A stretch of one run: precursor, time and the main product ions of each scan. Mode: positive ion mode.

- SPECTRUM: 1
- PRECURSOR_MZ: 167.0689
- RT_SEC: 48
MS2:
84.9593/21
107.0801/28
110.0657/25
117.0166/25
120.0826/59
123.0423/21
125.0919/23
133.0090/21
148.9814/29
167.0673/100

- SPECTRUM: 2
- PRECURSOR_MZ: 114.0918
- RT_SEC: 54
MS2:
114.0926/100
114.3226/4

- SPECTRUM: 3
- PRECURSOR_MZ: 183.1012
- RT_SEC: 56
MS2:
102.0910/19
113.9649/16
125.0640/18
139.8637/16
141.9439/16
142.0484/25
159.9697/44
165.0102/17
177.9797/18
183.0978/100

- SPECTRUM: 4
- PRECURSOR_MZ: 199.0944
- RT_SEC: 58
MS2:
91.0572/22
98.0328/27
99.0470/21
137.0960/19
157.0653/22
159.9687/21
177.0192/21
181.0106/19
181.0883/18
199.0941/100

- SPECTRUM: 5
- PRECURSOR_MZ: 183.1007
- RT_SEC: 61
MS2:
125.0587/22
131.9731/34
141.9631/44
146.9389/21
155.0675/23
159.9706/23
166.0454/23
167.0771/22
177.9799/23
183.0993/100

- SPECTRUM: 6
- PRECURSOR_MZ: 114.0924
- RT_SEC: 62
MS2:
114.0581/13
114.0935/100
114.1669/5

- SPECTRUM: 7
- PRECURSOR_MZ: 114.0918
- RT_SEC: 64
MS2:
97.0635/16
114.0927/100

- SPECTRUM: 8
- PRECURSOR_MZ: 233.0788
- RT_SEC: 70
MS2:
99.0488/100
101.0627/75
105.0309/97
170.0438/64
189.1293/69
199.1032/78
205.0423/64
207.0496/72
214.9284/86
217.1383/75

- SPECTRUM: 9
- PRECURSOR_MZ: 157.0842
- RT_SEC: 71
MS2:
97.0631/47
99.0370/24
111.0813/39
139.0170/28
157.0825/100

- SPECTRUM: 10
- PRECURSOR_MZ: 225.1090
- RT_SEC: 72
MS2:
109.0963/18
123.1129/17
147.9858/19
181.0882/17
182.1268/22
204.0484/18
207.1380/19
213.0524/28
214.0156/23
225.1093/100

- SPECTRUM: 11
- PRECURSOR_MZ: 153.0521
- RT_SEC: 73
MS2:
95.0489/22
105.0290/18
109.1047/27
135.1027/20
153.0523/100

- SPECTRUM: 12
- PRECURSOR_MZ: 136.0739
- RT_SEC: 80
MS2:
135.1122/15
136.0281/10
136.0742/100
136.0975/17

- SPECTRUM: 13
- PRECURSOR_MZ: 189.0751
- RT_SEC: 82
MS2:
118.0669/32
144.0843/66
146.0611/90
146.0959/35
147.0660/52
170.0607/33
171.0583/31
180.0981/57
180.9168/38
189.0745/100

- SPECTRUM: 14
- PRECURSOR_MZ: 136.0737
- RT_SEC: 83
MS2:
93.0712/18
136.0724/100

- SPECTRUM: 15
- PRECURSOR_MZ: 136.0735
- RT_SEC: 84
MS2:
106.1505/2
136.0738/100

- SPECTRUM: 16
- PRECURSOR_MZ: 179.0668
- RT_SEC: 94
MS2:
79.9286/81
84.9622/58
124.0542/100
148.0468/74
161.0565/81
163.0694/90

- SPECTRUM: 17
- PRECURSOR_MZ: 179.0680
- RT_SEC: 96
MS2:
100.0843/44
108.0900/30
124.0488/61
141.9573/31
159.9588/55
160.9704/48
162.9955/41
179.0697/100

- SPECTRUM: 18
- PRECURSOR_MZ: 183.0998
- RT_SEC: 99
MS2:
95.0876/15
97.0669/13
99.0408/12
118.0160/13
141.9580/18
148.9757/15
155.1095/14
165.0855/19
177.9821/12
183.0988/100

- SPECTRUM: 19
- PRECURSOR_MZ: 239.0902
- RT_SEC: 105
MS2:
133.0827/69
149.0928/69
177.1121/51
181.0563/59
222.9642/64
223.0683/59
239.0923/100

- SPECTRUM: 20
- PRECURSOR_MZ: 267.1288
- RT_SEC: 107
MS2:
147.0837/42
167.1042/24
169.0898/38
183.1039/42
207.1325/31
209.0601/25
221.1687/39
239.0799/29
251.1261/28
267.1266/100

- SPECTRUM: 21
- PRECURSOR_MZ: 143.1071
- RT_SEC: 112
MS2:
83.0238/85
107.0987/100
125.0941/70
143.1097/82

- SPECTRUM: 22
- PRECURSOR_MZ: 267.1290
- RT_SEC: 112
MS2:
153.0876/10
157.8926/17
183.0985/8
207.1068/18
208.1427/19
214.0218/14
225.1074/10
249.1514/12
249.2017/17
267.1325/100

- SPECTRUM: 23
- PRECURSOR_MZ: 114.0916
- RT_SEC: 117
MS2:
97.1024/8
114.0903/100

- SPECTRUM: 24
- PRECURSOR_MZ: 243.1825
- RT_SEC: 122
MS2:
85.0649/23
102.0906/88
121.0273/24
128.1058/32
166.0659/24
183.1064/33
184.1670/24
219.0681/24
226.1033/24
243.1817/100

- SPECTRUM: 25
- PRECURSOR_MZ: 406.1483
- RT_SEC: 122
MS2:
104.0720/18
115.0710/20
166.0891/21
205.0816/18
223.0929/34
247.0936/19
264.1058/18
303.0874/100
304.0930/24
322.0434/20

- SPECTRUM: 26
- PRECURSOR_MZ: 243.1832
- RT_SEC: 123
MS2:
102.0922/57
103.1010/15
123.1155/33
147.1174/24
165.1278/18
181.0722/16
207.1401/32
224.1312/20
228.1652/18
243.1841/100

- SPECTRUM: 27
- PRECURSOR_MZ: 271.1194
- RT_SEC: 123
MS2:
159.0683/12
194.0637/12
212.0740/11
226.0940/13
228.1143/21
229.1047/12
234.0961/14
245.0285/11
258.0273/14
271.1172/100

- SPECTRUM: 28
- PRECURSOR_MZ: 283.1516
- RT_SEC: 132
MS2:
105.0309/24
129.1015/29
167.1067/21
183.1010/28
224.1311/22
246.1644/27
261.0365/20
265.1128/23
267.1661/23
283.1533/100

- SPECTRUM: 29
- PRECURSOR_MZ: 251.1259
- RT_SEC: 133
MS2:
120.0825/9
143.0683/8
181.0480/9
191.0707/7
218.1020/7
228.9629/9
235.0566/7
235.1126/7
235.1545/9
251.1261/100

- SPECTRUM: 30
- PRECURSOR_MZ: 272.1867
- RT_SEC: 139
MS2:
133.0503/25
135.0840/21
175.0427/22
207.1379/26
228.1575/23
238.1137/21
238.1659/21
243.1925/28
257.0938/23
272.1851/100

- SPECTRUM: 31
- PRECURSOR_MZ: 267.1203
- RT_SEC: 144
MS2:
105.0310/11
161.0891/15
183.1093/14
186.1372/11
189.1279/12
207.1363/13
209.1106/12
249.1499/17
250.1118/16
267.1197/100

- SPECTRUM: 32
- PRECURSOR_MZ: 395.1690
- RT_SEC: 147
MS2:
127.0507/30
193.0635/26
209.0485/38
209.0777/55
226.0583/37
277.0671/30
289.1358/26
290.1357/26
328.9629/36
393.2076/100

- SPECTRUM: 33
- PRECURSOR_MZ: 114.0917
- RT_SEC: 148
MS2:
97.0650/13
114.0907/100

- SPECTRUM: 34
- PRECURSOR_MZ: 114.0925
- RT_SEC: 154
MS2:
97.0611/6
114.0915/100

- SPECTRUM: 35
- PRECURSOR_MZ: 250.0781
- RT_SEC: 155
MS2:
144.9755/34
163.0563/32
173.1378/32
173.1588/32
193.0495/41
201.0075/33
205.1223/33
233.1190/35
247.1121/41
250.0796/100

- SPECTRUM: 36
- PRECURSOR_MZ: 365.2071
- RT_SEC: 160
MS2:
127.0775/30
177.0455/26
193.0893/35
206.1188/26
234.1250/100
236.1296/26
307.1763/26
347.1924/28
363.1875/26
365.2049/57

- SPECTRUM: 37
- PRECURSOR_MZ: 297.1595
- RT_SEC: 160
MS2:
103.0954/85
142.0672/78
151.0711/85
185.0896/98
193.1324/95
209.0857/88
226.0851/81
239.1227/100
251.1289/90
281.0789/88

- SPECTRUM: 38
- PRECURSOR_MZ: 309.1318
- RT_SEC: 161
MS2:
107.0901/22
136.0603/20
143.0826/22
202.1158/23
207.0578/21
229.1468/19
277.0604/20
280.0817/19
307.1466/19
309.1296/100

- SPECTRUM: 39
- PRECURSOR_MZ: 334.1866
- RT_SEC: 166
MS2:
81.0613/5
114.0617/5
139.0313/6
140.0711/5
166.0685/6
176.0827/5
177.0830/6
263.1563/5
314.1089/5
334.1872/100

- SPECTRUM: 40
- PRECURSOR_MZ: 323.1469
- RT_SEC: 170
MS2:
111.0667/16
114.1009/16
137.0564/16
139.0523/16
176.0613/16
240.9834/18
246.1114/23
290.0983/16
305.1378/23
323.1444/100

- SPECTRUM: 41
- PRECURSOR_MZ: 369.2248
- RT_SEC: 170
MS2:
193.0939/23
203.1023/18
258.0817/30
321.0966/16
331.2278/17
345.0697/24
353.3760/20
367.1701/23
367.2124/26
369.2252/100

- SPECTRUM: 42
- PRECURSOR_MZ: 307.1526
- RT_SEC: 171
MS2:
115.0796/17
153.0901/17
184.1078/19
199.0222/21
217.1211/17
237.0889/22
265.0785/23
265.1391/18
289.1744/19
307.1539/100

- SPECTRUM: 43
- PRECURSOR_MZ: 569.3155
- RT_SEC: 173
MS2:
133.0945/12
160.0947/13
249.1110/17
267.1590/14
269.1261/12
307.1473/18
323.1554/18
477.1750/15
480.1901/14
569.3172/100

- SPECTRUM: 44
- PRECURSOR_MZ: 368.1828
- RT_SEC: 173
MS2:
139.0488/10
181.0481/10
191.1483/14
218.1269/22
236.1394/100
237.1435/12
238.1426/10
311.1080/28
366.1427/12
368.1816/14

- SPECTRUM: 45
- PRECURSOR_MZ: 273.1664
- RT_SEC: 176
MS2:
95.0877/26
111.0834/26
119.0858/24
124.1204/23
169.0870/28
210.1700/26
230.1034/24
256.1943/29
264.1449/32
273.1683/100

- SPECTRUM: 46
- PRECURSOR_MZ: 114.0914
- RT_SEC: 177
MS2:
104.8944/7
114.0922/100

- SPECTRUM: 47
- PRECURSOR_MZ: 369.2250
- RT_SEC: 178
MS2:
114.0927/28
125.0676/27
175.1512/29
206.1251/27
237.0278/27
245.0539/28
333.2140/28
335.1508/26
367.2101/100
369.2240/75

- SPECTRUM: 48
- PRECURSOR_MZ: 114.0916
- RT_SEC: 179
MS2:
114.0917/100
114.3417/7

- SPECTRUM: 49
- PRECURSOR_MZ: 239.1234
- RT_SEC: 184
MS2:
83.0891/74
99.0489/59
149.0950/67
161.0864/67
167.1067/98
175.0612/65
194.1274/76
203.0631/80
210.1152/100
223.1811/72

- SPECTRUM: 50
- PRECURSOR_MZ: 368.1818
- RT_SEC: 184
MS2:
149.0975/19
191.1446/27
209.1576/34
218.1273/41
229.0323/16
236.1381/100
237.1416/47
321.1065/16
349.2075/18
368.1819/25

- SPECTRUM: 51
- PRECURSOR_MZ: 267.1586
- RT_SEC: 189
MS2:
107.0489/24
113.0589/18
171.0991/29
209.1184/57
210.1268/19
223.1336/18
249.1111/38
249.1511/42
250.1203/24
267.1563/100

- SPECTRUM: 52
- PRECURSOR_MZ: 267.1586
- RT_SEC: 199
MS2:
83.0456/31
101.0569/28
149.0636/37
161.0993/28
167.1610/31
189.1270/29
249.1155/100
250.1128/37
254.1015/36
267.1555/77

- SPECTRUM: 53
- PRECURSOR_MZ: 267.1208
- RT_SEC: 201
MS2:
95.0859/19
101.0470/20
145.1053/22
167.1096/21
175.1116/21
249.0918/21
249.1329/21
251.1625/28
263.0583/19
267.1177/100

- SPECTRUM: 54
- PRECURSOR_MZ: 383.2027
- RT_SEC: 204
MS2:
132.0852/26
151.0714/27
156.0787/27
209.0804/30
223.1636/27
231.1320/27
305.1385/28
361.7892/43
381.2280/100
383.2050/84

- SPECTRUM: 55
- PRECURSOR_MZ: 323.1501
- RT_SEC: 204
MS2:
109.0632/97
119.0853/86
121.0536/100
125.1143/100
197.0549/92
279.1198/92
284.0522/84
304.1861/81
305.1768/84
321.1541/89

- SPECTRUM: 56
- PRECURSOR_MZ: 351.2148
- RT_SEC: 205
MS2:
160.0844/8
235.0939/15
251.1275/8
253.1369/7
277.1477/9
293.1792/8
306.1614/8
334.2040/8
349.2009/12
351.2115/100

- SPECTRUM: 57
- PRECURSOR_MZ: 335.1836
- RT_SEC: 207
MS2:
128.0786/25
137.0596/20
169.0768/19
180.1436/17
217.0711/18
235.1070/19
250.1140/22
258.1745/16
290.1764/19
335.1825/100

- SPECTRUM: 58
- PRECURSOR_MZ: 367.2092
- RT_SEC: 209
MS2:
95.0878/20
101.0589/19
159.0785/18
183.0851/18
251.1704/23
333.2335/26
349.1998/30
365.1339/20
365.1935/100
367.2072/93

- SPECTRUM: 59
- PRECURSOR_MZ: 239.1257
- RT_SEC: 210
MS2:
123.1177/21
163.0757/29
193.0795/36
194.0891/18
195.1031/22
222.1475/19
222.1950/28
223.1698/23
229.0178/18
239.1255/100

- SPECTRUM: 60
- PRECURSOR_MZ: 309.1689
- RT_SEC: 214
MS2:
96.0906/55
99.0431/42
125.0876/42
199.0672/52
236.2189/46
247.0850/93
266.0643/49
268.0569/80
305.0969/54
309.1661/100

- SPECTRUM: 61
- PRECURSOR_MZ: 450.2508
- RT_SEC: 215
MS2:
138.0820/79
193.1302/93
197.0885/88
211.0953/88
239.0956/83
259.1581/79
267.1678/100
337.1515/81
434.2583/95
448.2298/83

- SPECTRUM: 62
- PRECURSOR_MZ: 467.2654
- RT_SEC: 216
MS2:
168.0864/23
184.0806/24
196.1806/27
231.1408/26
251.1248/32
305.1799/25
444.1949/25
447.2389/35
465.2550/58
467.2634/100

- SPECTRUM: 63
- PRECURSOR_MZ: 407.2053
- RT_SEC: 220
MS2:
99.0075/14
125.0632/15
177.0938/13
245.1547/14
251.1275/22
252.1659/15
371.2086/27
373.1963/18
405.2413/13
407.2062/100

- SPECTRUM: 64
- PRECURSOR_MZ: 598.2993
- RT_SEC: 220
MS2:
86.0967/7
184.0737/100
295.1544/8
339.1108/8
356.1525/10
397.1559/7
405.2453/8
595.3436/7
596.3677/8
598.3003/25

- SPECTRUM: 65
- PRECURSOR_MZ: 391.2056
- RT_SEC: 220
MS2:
125.0944/26
125.1144/22
173.0465/22
173.0790/25
203.0630/22
209.1324/25
227.1299/27
251.1276/27
373.1896/25
391.2092/100

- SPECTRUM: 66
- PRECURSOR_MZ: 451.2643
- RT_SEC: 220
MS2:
199.0983/22
227.1233/32
320.1381/22
321.1330/22
340.2303/22
357.6536/28
416.2231/22
449.2255/32
449.2530/51
451.2632/100

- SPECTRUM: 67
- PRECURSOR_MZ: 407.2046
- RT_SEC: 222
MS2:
125.0964/29
223.9941/15
243.1090/16
251.1228/24
263.1969/15
293.1344/18
300.1253/17
310.2137/16
391.2574/15
407.2089/100

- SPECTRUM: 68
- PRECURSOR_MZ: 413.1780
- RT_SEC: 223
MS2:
143.0827/87
159.0834/100
184.0806/95
235.1700/95
239.1230/92
259.1803/92
277.1302/87
368.1805/95
379.1748/97
411.1834/92

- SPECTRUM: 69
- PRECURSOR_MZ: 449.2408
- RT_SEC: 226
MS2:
123.0448/59
139.0761/56
161.0969/56
167.0726/89
227.1275/100
233.0587/60
245.1416/76
287.0744/63
370.2322/59
413.2190/56

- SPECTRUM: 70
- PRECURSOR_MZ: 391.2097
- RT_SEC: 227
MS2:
93.0731/13
164.1109/15
187.0974/13
245.0659/13
247.1685/13
250.1109/15
259.1354/19
296.2428/14
333.2025/13
391.2086/100

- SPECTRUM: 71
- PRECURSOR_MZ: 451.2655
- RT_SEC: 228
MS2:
113.0568/20
173.0986/16
191.0999/15
196.0970/15
264.1411/16
335.1805/21
431.2335/19
449.2119/15
449.2483/31
451.2609/100

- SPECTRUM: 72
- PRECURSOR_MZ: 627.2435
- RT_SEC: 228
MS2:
115.0732/27
177.0549/25
191.0728/36
209.0821/100
233.0522/24
363.2264/25
409.2479/26
438.2514/27
611.3296/30
625.2715/28

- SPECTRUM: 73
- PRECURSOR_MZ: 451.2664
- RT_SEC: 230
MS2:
173.1169/17
187.0434/18
203.1029/19
253.1029/17
264.1676/19
297.1044/17
335.1182/17
391.2150/19
449.2484/29
451.2690/100

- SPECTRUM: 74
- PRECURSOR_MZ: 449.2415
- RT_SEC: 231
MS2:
101.0648/95
123.0818/98
155.1023/83
175.1193/100
225.1181/86
235.1424/81
247.0891/81
264.1184/83
272.0777/90
414.1487/95

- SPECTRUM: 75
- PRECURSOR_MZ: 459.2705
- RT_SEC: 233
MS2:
191.1134/32
212.1550/28
229.0441/28
252.1714/29
287.1343/29
359.2021/29
389.2373/33
416.2633/66
428.7841/41
459.2712/100

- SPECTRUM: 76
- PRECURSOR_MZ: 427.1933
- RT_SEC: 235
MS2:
125.0918/11
235.1258/11
245.1254/11
283.1260/14
369.1475/12
391.2083/17
411.2274/15
425.1495/12
425.2148/100
427.1946/69

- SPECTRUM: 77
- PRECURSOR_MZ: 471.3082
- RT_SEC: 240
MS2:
123.1152/21
202.1086/11
265.1647/11
275.1411/10
279.0994/11
324.2041/15
331.1854/16
371.2198/28
372.2161/14
471.3082/100

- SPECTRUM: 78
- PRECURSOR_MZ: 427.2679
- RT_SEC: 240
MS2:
94.0651/26
216.1770/29
243.1416/29
267.1596/25
277.0802/25
338.1133/29
391.1376/30
412.2095/31
425.7136/26
427.2659/100

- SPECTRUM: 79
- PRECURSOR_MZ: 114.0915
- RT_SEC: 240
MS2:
87.0396/13
114.0918/100

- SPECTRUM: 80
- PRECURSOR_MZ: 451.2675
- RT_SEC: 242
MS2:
129.0917/15
189.1349/16
261.1094/26
335.1823/28
389.2454/16
393.2219/30
414.2619/18
431.2533/50
449.2527/72
451.2697/100

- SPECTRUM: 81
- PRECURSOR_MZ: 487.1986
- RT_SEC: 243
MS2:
157.0652/19
177.1271/26
178.0605/28
261.1086/16
325.1440/100
326.1453/22
335.1609/17
369.1936/16
433.2565/20
485.2301/65

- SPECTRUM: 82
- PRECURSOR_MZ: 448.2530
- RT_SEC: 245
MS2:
123.0837/50
227.1303/55
243.1264/89
245.1374/100
293.2171/56
411.2737/42
413.2161/93
415.2194/50
431.2128/45
431.2634/72

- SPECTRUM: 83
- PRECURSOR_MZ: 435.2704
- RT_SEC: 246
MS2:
191.1481/11
213.1141/20
231.1258/13
251.1199/11
302.6770/11
319.1529/18
401.2163/45
402.2230/24
433.2490/22
435.2702/100

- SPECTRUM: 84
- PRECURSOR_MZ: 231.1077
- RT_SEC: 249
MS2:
97.0651/100
127.0731/68
154.0920/94
176.1063/68
222.1114/84

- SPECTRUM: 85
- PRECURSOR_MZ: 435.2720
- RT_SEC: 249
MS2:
95.0489/68
213.1223/55
213.1660/72
249.1512/54
319.1496/85
401.2177/55
419.2302/58
433.2231/100
433.2522/82
433.2640/60

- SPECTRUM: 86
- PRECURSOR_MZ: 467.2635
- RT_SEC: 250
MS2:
127.0753/47
152.1059/25
190.1277/24
216.1682/23
281.1392/30
324.1584/26
349.1545/22
408.2092/24
465.2524/72
467.2633/100

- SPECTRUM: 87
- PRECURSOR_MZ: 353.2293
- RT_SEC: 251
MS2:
87.0471/11
95.0839/11
175.1142/12
182.0921/13
184.0942/11
233.0905/11
259.1708/16
351.1832/13
351.2162/15
353.2303/100

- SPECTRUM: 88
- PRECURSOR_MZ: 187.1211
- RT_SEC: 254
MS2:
142.9302/3
143.1064/10
153.0579/18
153.0899/18
155.0402/12
163.1173/7
171.1364/14
187.1182/100

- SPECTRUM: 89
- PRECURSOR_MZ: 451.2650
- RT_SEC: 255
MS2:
210.1613/22
211.0515/20
244.0910/19
331.0827/20
370.7219/20
391.2517/21
432.2636/22
433.2644/22
449.2554/51
451.2636/100

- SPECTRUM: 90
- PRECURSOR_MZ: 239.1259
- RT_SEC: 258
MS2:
95.0860/9
165.0897/10
193.1247/13
201.0672/12
217.0421/13
221.1512/10
222.0821/12
223.1369/13
239.1242/100

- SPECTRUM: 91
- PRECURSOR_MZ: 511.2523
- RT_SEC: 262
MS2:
123.1199/12
175.1486/12
227.1682/12
345.2480/12
492.2492/12
494.2926/12
509.2400/12
509.2866/18
509.3043/18
511.2522/100

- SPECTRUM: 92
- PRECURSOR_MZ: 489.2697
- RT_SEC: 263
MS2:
93.0740/36
111.0461/47
189.1088/39
191.1082/32
227.1306/100
245.1388/77
260.1562/34
453.2464/66
471.2664/74
487.2666/56

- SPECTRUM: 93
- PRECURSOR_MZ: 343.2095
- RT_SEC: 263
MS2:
111.0837/27
164.0959/30
224.1763/32
227.1530/30
235.1245/28
254.2033/28
288.1484/27
303.8460/34
309.1944/32
343.2108/100

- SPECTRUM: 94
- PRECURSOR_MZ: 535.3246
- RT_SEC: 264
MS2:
117.0536/21
177.0554/31
199.0618/19
306.1068/21
335.1781/25
378.2029/22
397.1641/20
453.2892/20
533.3075/24
535.3238/100

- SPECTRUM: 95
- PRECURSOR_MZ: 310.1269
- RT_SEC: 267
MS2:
93.0598/28
121.0317/26
141.0191/31
155.1173/27
232.0897/36
263.1260/27
292.1918/30
293.1721/27
293.1963/30
310.1287/100

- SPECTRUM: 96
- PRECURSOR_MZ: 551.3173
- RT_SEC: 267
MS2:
125.0943/26
150.0671/23
192.1240/23
245.1316/24
290.2143/31
335.1760/39
337.1038/44
549.3069/53
549.3735/54
551.3179/100

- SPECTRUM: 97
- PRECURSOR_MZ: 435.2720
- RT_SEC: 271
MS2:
81.0703/11
135.0819/12
181.0670/13
185.1264/13
195.0666/14
195.1000/12
233.1131/11
433.2231/26
433.2631/32
435.2714/100

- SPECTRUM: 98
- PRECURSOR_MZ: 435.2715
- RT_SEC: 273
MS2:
123.0798/18
125.0963/14
222.1173/15
233.0764/14
274.0290/13
317.0945/14
399.2487/14
433.2194/21
433.2558/19
435.2721/100

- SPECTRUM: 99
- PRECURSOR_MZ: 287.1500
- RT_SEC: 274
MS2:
108.0858/8
113.0229/8
113.0592/100
113.0843/8
114.0629/16
156.0114/7
171.0506/7
173.0331/7
221.0710/7
255.0515/8

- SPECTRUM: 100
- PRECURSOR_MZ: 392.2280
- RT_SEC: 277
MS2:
112.8516/8
113.0607/100
114.0622/19
115.1138/8
207.1298/7
223.1160/8
305.1455/7
312.2271/10
373.1960/10
392.2267/35

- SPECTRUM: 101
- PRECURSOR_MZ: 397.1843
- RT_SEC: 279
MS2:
145.0692/25
209.1197/29
221.1540/36
243.0470/29
247.1764/26
272.0320/23
387.2251/27
395.2339/24
395.2670/33
397.1853/100

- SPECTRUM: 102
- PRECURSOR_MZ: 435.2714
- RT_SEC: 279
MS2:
113.0561/42
116.0815/31
219.0327/31
227.1299/32
233.1497/29
275.2438/30
290.1528/28
342.1390/29
399.2458/30
435.2744/100

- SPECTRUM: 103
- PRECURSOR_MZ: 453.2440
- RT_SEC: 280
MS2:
209.1155/16
211.0794/12
211.1025/23
227.1215/20
228.1319/17
245.1327/22
373.1875/16
435.2580/14
451.2640/27
453.2441/100

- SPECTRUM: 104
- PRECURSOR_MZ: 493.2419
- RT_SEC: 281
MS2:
155.1027/11
191.1055/12
214.1265/13
249.1086/33
305.1370/21
339.1909/11
407.2274/11
491.2528/15
491.2821/14
493.2402/100

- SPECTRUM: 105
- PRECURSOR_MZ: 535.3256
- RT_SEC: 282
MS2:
184.0712/45
234.0749/22
335.1806/27
374.6667/24
419.2416/35
518.3236/40
519.3268/34
533.2706/26
533.3149/48
535.3270/100

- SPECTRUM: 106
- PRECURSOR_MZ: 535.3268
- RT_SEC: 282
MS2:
133.0870/20
184.0784/19
279.1536/20
303.1409/23
475.2625/19
517.3209/23
518.3242/37
519.3336/25
533.3080/35
535.3226/100

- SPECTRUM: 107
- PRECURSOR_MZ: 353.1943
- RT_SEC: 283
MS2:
156.0659/23
159.1284/24
167.1067/27
184.1318/26
203.1220/24
285.0594/22
315.1221/27
317.2468/40
334.6615/22
353.1930/100

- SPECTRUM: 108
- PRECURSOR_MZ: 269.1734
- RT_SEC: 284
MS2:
141.0885/10
159.0254/10
185.0841/11
217.2116/11
223.1284/36
225.1457/10
239.0856/13
252.2030/10
255.0987/10
269.1721/100

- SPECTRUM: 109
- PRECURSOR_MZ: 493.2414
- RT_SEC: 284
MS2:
133.0525/8
138.0582/7
183.0874/7
337.1688/7
386.6601/7
460.1757/7
473.2663/12
491.2541/12
491.2908/7
493.2391/100

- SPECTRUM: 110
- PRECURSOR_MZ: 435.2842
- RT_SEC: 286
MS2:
97.1043/40
123.0842/38
139.0499/100
233.0774/38
242.1905/40
255.1275/41
428.7184/39
433.2467/45
433.2646/45
433.2768/50

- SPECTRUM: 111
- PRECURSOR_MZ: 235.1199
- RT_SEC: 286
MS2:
135.0332/17
153.0258/15
169.0355/30
172.0468/11
176.1168/14
187.0619/19
192.0492/18
201.1232/11
217.1350/17
235.1168/100

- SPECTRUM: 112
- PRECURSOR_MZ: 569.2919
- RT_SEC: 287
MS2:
99.0448/35
194.0966/25
217.1382/24
235.0932/33
387.2398/24
515.3555/27
567.2727/31
567.3156/27
567.3477/30
569.2997/100

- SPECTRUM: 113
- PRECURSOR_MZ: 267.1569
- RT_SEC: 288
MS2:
121.0511/32
165.1122/19
195.1106/19
229.0922/27
249.1068/25
249.1491/18
250.1356/20
251.1982/19
267.1556/100

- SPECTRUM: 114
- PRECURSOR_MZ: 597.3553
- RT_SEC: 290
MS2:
157.0879/13
189.1124/13
207.1010/14
253.1405/14
353.2276/14
380.2111/13
419.2589/13
595.2997/18
595.3491/47
597.3613/100

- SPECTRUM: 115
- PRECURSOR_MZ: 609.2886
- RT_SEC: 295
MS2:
213.1686/18
227.0562/27
273.1822/18
313.1419/19
391.2067/24
419.2373/30
606.3099/27
607.3204/22
607.3329/25
609.2845/100

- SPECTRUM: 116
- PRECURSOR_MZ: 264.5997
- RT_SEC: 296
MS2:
133.0640/100
192.9829/23
219.1766/30
221.0363/22
234.1232/25
235.1481/25
244.0938/30
246.1204/34
251.0562/24
253.0956/29

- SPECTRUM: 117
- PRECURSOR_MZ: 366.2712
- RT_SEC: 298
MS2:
110.0582/17
123.0798/15
156.0776/21
217.1003/15
279.1293/20
348.2527/30
348.6524/17
349.2542/20
364.1790/16
366.2709/100

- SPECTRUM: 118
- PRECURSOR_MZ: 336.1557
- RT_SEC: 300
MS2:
123.1217/51
136.0538/100
162.0660/72
227.1223/55
231.1284/49
245.0656/62
276.1890/49
319.2327/58
334.3445/48
336.1566/92

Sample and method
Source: Homo sapiens
MS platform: maXis
Study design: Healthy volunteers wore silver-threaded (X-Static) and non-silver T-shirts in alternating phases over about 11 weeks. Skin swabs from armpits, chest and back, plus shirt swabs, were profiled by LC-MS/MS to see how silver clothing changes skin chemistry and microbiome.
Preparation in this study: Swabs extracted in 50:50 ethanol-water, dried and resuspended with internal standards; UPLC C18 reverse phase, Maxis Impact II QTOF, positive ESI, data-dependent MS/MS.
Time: Week 9
Clinical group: healthy
Material: skin swab, upper back
Method: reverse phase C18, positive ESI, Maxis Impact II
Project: Lululemon clothes study
